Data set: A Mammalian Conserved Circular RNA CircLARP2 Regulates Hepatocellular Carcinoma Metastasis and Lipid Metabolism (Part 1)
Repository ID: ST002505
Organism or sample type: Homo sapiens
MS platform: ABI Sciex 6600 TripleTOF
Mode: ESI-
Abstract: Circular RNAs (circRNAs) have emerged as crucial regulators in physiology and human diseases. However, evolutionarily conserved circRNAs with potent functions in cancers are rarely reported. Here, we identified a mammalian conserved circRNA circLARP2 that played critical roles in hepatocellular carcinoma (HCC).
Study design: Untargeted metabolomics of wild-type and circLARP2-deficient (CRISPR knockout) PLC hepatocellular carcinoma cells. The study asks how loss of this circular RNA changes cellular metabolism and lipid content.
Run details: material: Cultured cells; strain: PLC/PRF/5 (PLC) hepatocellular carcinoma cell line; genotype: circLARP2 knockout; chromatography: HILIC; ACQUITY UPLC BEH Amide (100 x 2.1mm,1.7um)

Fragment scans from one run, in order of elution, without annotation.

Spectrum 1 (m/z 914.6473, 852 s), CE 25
75.0079 79, 102.9560 999, 103.0394 181, 159.8209 56, 221.1549 120, 236.1051 123,
253.2197 88, 279.2337 482, 281.2502 568, 293.1768 65, 301.9480 113, 307.2651 64,
365.3439 259, 367.3607 98, 854.6675 435, 868.6257 80

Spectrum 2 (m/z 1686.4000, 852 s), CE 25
76.3267 66, 78.9580 66, 85.9734 63, 89.8177 59, 92.3943 62, 139.1087 60,
152.3513 61, 168.0424 118, 198.4107 75, 226.1630 75, 235.6459 79, 238.2839 66,
256.1399 69, 301.9042 152, 302.7488 65, 813.6880 815, 814.6924 999

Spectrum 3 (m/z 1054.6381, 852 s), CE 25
106.9197 73, 146.9608 141, 174.9557 999, 177.1171 77, 231.0020 77, 301.9037 149,
424.7535 82, 632.7592 85, 986.7691 119

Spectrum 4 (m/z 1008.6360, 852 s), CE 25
79.9262 110, 112.9849 893, 118.9655 174, 180.0320 107, 202.9880 143, 282.2792 112,
362.4298 107, 894.6381 999

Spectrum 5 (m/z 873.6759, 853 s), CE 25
78.9583 54, 168.0429 185, 813.6882 999

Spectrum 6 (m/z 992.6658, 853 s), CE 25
112.9849 999, 174.9558 71, 180.9729 109, 832.6552 74

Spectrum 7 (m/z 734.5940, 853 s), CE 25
87.0079 45, 112.9849 999

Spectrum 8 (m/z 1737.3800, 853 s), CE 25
112.9849 999

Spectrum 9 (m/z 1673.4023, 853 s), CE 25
78.9581 42, 168.0430 72, 799.6752 49, 800.6712 125, 801.6879 999, 810.6840 46

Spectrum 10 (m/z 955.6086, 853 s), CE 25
91.9916 141, 112.9849 330, 171.9460 264, 204.2585 152, 213.9573 261, 217.7875 217,
233.9905 126, 236.1421 145, 272.1093 145, 576.8349 151, 701.1699 157, 798.5632 198,
833.1189 167, 863.6002 392, 909.6069 999, 955.6071 498

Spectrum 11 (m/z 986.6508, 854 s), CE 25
85.0287 117, 87.0081 58, 89.0236 999, 97.0285 59, 101.0236 704, 113.0238 511,
118.9653 54, 119.0344 334, 125.0239 60, 131.0344 99, 143.0347 235, 146.9608 329,
161.0454 269, 174.9560 999, 179.0559 463, 221.0667 62, 303.2338 72, 367.3590 60,
381.3759 64, 406.4064 66, 662.6476 341, 689.1553 48, 806.6945 140, 824.7067 234,
850.6438 52, 894.6345 56

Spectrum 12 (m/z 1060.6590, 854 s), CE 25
82.0512 67, 83.0319 89, 112.8763 70, 112.9850 999, 174.9559 376, 180.9732 161,
185.0458 73, 201.0968 66, 202.7902 63, 242.9427 80, 246.7697 66, 539.3807 83,
579.0164 78, 786.0131 86, 1021.0064 83

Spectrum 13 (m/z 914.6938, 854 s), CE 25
79.0852 44, 89.0053 45, 96.9597 128, 96.9691 78, 102.9561 999, 103.0393 134,
112.9850 55, 236.1051 47, 253.2181 88, 279.2339 374, 281.2492 454, 307.2657 61,
315.0364 55, 358.0641 56, 361.9416 52, 365.3448 152, 367.3605 132, 391.3600 49,
854.6691 335

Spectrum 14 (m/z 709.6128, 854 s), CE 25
87.0078 623, 179.0555 634, 259.1417 658, 301.9562 999, 394.2536 708, 404.2677 615,
487.7674 709

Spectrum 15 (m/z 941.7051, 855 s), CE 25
112.9849 999, 118.9659 40, 128.9591 92, 129.9752 50, 305.2505 76, 813.6940 86,
881.6863 56, 895.6531 129

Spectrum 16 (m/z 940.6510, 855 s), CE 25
112.9848 999, 113.0990 106, 118.9656 401, 126.9047 171, 128.0347 113, 128.9588 805,
129.0552 203, 185.2021 118, 202.9875 350, 221.1542 155, 236.1056 258, 279.2352 286,
281.2505 220, 293.1767 181, 305.2489 706, 307.2649 211, 310.2375 109, 367.3592 183,
594.6813 106, 636.6937 107, 880.6857 502, 894.6418 720

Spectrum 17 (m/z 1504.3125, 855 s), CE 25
89.0236 278, 89.6768 240, 144.4212 257, 219.8015 242, 317.2562 243, 389.2338 241,
648.6318 392, 810.6882 999, 826.9390 321

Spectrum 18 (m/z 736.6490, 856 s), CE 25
89.0236 999

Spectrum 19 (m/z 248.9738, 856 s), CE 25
112.9849 523, 248.9740 999

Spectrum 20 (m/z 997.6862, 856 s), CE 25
112.9849 999, 180.9729 117, 801.6966 106

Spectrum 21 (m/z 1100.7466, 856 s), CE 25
112.9849 999, 174.9556 85, 215.9376 126, 246.0009 57, 434.8887 59, 437.3056 57,
512.6669 65, 584.9163 63, 986.7472 138

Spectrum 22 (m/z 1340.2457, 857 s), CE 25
111.8810 218, 141.8409 244, 144.9147 306, 496.6667 260, 646.6187 999

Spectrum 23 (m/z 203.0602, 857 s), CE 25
114.9378 87, 118.9658 91, 156.9992 41, 158.9976 43, 161.0129 999, 203.0603 278

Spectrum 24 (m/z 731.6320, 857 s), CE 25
82.9534 432, 84.0081 999, 176.1992 225, 223.7533 179, 281.2498 345, 403.2617 228,
656.7386 265

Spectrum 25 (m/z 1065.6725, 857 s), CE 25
112.9849 999, 180.9724 91, 248.9620 71, 301.9536 65

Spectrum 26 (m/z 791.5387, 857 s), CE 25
83.9301 230, 87.9243 253, 103.9195 676, 185.9491 293, 281.2479 214, 304.0482 226,
398.1809 223, 509.3167 367, 642.3080 273, 671.5331 258, 703.5168 309, 731.5795 322,
745.5349 868, 773.2997 215, 791.5402 999

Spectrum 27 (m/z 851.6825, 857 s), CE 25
78.9582 112, 142.0570 55, 168.0428 211, 303.2343 421, 304.2365 280, 367.3612 171,
368.3631 144, 515.0364 59, 799.6739 132, 801.6865 999

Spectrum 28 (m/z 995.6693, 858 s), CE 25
112.9849 999, 180.9728 150, 297.7231 49, 301.9038 97, 344.6936 54, 438.7429 46,
799.6728 123

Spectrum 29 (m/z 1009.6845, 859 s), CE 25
112.9849 999, 180.9734 89, 253.2177 122, 281.2502 255, 813.6909 70

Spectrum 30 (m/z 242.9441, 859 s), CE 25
146.9608 265, 174.9559 999
